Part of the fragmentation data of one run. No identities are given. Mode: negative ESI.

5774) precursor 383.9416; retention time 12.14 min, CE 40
above 50% of base peak: m/z 59.0140
15-50%: m/z 235.9745 281.1360 302.7762

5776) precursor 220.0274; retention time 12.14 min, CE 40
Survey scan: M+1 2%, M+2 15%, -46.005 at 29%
above 50% of base peak: m/z 220.0273
below 15%: m/z 87.0069 88.0060 89.0026 116.9284 117.9290 119.9245 127.9461 143.9252 175.9521 176.0200 202.0165 202.8527

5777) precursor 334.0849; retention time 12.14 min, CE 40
above 50% of base peak: m/z 157.1240
15-50%: m/z 57.4606 58.5296 66.4345 79.4796 142.8101 190.0480 273.4535

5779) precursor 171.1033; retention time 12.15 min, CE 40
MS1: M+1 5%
above 50% of base peak: m/z 171.1034
below 15%: m/z 149.1295

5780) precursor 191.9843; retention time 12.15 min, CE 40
above 50% of base peak: m/z 59.0141
below 15%: m/z 52.9733 107.9271 116.1510

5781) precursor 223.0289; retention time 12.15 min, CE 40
above 50% of base peak: m/z 223.0294
15-50%: m/z 74.9908
below 15%: m/z 149.0097 151.0413 166.0636 195.1395 206.9968

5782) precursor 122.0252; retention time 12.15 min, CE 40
above 50% of base peak: m/z 94.0303 122.0250
15-50%: m/z 66.0351
below 15%: m/z 52.9418

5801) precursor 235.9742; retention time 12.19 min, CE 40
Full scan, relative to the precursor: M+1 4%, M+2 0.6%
above 50% of base peak: m/z 59.0140
below 15%: m/z 191.9845 208.9518 235.9743

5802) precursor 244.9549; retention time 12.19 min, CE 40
above 50% of base peak: m/z 142.9253
15-50%: m/z 244.9555
below 15%: m/z 143.9249 170.9371

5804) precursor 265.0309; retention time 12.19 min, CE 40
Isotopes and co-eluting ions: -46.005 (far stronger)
above 50% of base peak: m/z 133.0096
15-50%: m/z 131.0140 142.9253 221.0233 265.0322
below 15%: m/z 82.0992 202.0308 247.0215

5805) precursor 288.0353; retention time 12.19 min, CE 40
above 50% of base peak: m/z 288.0356
15-50%: m/z 89.9922 142.9256 163.9327

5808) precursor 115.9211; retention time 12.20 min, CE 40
above 50% of base peak: m/z 115.9210
15-50%: m/z 99.9261
below 15%: m/z 100.9264

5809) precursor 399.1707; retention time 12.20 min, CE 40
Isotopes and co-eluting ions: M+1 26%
above 50% of base peak: m/z 154.9482
below 15%: m/z 145.8707 319.8842 337.1710 399.1702

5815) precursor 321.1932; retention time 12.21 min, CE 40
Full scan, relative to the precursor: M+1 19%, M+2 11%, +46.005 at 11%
above 50% of base peak: m/z 321.1925
15-50%: m/z 76.9703 303.1824
below 15%: m/z 61.9399 94.9811 101.1384 134.9950 142.9256 150.9897 162.8703 287.1521 305.1623

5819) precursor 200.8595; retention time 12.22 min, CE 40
above 50% of base peak: m/z 99.9261 200.8597
below 15%: m/z 59.0140 100.9263

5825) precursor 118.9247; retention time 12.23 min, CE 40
above 50% of base peak: m/z 118.9247
below 15%: m/z 99.9264 101.9243 101.9307

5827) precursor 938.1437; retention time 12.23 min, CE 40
above 50% of base peak: m/z 87.0569 96.0093 127.0520 128.0358 129.0674
15-50%: m/z 110.0259 202.9879 208.1095 224.1032 302.2876 400.4535 716.8085

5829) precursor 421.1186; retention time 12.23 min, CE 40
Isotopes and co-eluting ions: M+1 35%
above 50% of base peak: m/z 421.1194
15-50%: m/z 54.0272 86.1236 233.9116 251.9225

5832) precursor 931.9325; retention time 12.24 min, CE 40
above 50% of base peak: m/z 96.0095 127.0515 128.0350 302.2954 819.0710
15-50%: m/z 110.0245 292.8259 335.2607 337.3311

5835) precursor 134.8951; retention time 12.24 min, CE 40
above 50% of base peak: m/z 134.8950
below 15%: m/z 99.9261 117.9191

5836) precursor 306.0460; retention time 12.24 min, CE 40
above 50% of base peak: m/z 174.0252 175.0215 288.0360 302.2907
15-50%: m/z 56.9371 131.0138 306.0446
below 15%: m/z 76.0866 200.8986

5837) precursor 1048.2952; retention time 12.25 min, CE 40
above 50% of base peak: m/z 96.0093 109.0412 127.0515 128.0357 180.0777 208.1108
15-50%: m/z 151.0881 224.1034 302.2903 619.6881 690.8447 731.0106

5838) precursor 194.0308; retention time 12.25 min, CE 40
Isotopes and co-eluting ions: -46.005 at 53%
above 50% of base peak: m/z 59.0142 130.0180 131.0154 176.0188 176.8952

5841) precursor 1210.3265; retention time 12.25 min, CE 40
above 50% of base peak: m/z 109.0412 127.0515 180.0782 208.1095 222.1244 1012.8207 1180.5636
15-50%: m/z 96.0094 128.0354 158.1336 529.8300 826.7386

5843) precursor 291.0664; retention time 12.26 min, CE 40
above 50% of base peak: m/z 50.0521 130.9533 145.0298 155.1363 229.8927

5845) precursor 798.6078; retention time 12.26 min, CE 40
above 50% of base peak: m/z 96.0091 128.0356
15-50%: m/z 82.0610 87.0567 127.0517 159.9605 172.0154 196.1070 208.1082 451.5248 518.1400 533.7664

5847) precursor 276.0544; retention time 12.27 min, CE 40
above 50% of base peak: m/z 130.0176 131.0140 276.0547
15-50%: m/z 144.0334 145.0295 232.0465
below 15%: m/z 57.9893 212.0891 233.0433 258.0453 267.1805

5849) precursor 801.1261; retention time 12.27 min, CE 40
above 50% of base peak: m/z 87.0566 96.0094 109.0408 127.0514 128.0354
15-50%: m/z 110.0252 145.0983 180.0773 226.1211 359.8064 411.6660 437.8668 474.6706 574.6320

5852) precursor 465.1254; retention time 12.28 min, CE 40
above 50% of base peak: m/z 116.9289 187.9685 302.2733 302.3143
15-50%: m/z 131.1582

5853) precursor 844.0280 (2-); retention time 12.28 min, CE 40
above 50% of base peak: m/z 127.0517 128.0357 208.1096
15-50%: m/z 123.0565 129.0671 137.0731 151.0876 153.0313 154.8366 165.1040 170.0571 180.0774 180.1157 186.1259 198.0887 212.1036 222.1259 224.1053 226.1206 368.1953 688.4364 840.8722 847.8900 943.9430 964.4172

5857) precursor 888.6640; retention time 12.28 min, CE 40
above 50% of base peak: m/z 96.0096 109.0410 127.0516 128.0356 208.1104
15-50%: m/z 87.0567 87.9896 110.0248 113.0362 129.0676 221.1397 293.2772 385.0006 449.7102

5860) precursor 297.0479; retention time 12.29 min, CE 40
above 50% of base peak: m/z 149.0102 297.0475
15-50%: m/z 106.1232 197.8579 264.9869 282.1679

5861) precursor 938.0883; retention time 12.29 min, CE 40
above 50% of base peak: m/z 96.0097 127.0520 128.0357
15-50%: m/z 73.0670 259.9802

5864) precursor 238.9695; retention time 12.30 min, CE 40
above 50% of base peak: m/z 59.0141 223.0292
15-50%: m/z 116.9287
below 15%: m/z 74.9911 91.0226 95.9540 194.9070 211.9458

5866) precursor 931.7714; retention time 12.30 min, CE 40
above 50% of base peak: m/z 182.0264 310.3135 565.3973 884.0531

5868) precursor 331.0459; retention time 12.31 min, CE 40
above 50% of base peak: m/z 142.9261
15-50%: m/z 302.3002 313.0315 331.0473

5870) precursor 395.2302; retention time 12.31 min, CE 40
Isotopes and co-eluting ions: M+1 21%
above 50% of base peak: m/z 59.0141
15-50%: m/z 81.8007 114.1698 181.9530 302.2962

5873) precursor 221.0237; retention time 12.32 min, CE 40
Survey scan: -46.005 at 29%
above 50% of base peak: m/z 221.0236
below 15%: m/z 59.0140 87.0067 89.0026 166.0745

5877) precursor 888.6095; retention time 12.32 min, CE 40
above 50% of base peak: m/z 139.3495 192.8447 212.0390 269.3782 844.9814

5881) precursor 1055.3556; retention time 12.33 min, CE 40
above 50% of base peak: m/z 134.8295 239.2475 339.9745 497.7569 497.9015 957.6387 1016.7122

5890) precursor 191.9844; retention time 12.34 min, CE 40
above 50% of base peak: m/z 59.0140
below 15%: m/z 85.0662 95.8642 107.9261

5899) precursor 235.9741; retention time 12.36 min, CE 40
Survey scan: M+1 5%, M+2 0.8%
above 50% of base peak: m/z 59.0140
below 15%: m/z 191.9846 208.9510 235.9740

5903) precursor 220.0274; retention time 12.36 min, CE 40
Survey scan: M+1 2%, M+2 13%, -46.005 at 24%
above 50% of base peak: m/z 220.0273
below 15%: m/z 87.0070 88.0062 89.0031 89.0079 111.1308 117.9288 118.9262 137.0088 142.9245 143.9257 175.9530 176.0202 202.0165 202.8509

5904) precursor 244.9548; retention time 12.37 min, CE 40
above 50% of base peak: m/z 142.9254
15-50%: m/z 244.9555
below 15%: m/z 143.9250

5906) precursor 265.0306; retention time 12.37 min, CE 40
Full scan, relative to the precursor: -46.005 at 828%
above 50% of base peak: m/z 133.0097
15-50%: m/z 131.0142 142.9255 221.0234 265.0330
below 15%: m/z 120.0527 141.9292 247.0201

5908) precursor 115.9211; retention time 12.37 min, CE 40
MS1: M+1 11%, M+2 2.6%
above 50% of base peak: m/z 115.9210
15-50%: m/z 99.9261
below 15%: m/z 100.9264

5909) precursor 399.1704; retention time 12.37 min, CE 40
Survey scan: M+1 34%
above 50% of base peak: m/z 154.9478
below 15%: m/z 99.8909 128.9593 169.0126 169.0322 172.9581 199.8516 312.1745 327.1962 364.6542 380.4642 399.1718

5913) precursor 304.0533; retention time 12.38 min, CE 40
above 50% of base peak: m/z 173.0279 174.0239 286.0428
15-50%: m/z 80.9677 130.0182 302.3089

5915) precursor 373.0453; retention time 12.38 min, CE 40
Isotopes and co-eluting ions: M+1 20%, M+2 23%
above 50% of base peak: m/z 59.0138 208.9770 225.0079 357.0144
15-50%: m/z 55.9492 106.0712 116.8779 338.1180 339.1615

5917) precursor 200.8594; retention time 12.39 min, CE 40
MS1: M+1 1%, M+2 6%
above 50% of base peak: m/z 99.9261 200.8598
below 15%: m/z 100.9262

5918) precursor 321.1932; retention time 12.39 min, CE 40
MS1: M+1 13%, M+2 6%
above 50% of base peak: m/z 321.1928
15-50%: m/z 76.9704 303.1824
below 15%: m/z 74.9909 93.0018 94.9810 134.9945 136.9726 142.9247 150.9893 152.9682 196.0063 287.1502 302.3134 305.1605

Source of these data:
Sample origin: Mus musculus
MS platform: Thermo Q Exactive HF hybrid Orbitrap
Genotype: wild type
Material: anterior cingulate cortex
Strain: C57 (wild-type control for Shank3b)
Sample: chromatography: Reversed phase; Thermo Hypersil GOLD aQ (100 x 2.1mm,1.9um); sample source: Anterior Cingulate Cortex; treatment: WT
Title: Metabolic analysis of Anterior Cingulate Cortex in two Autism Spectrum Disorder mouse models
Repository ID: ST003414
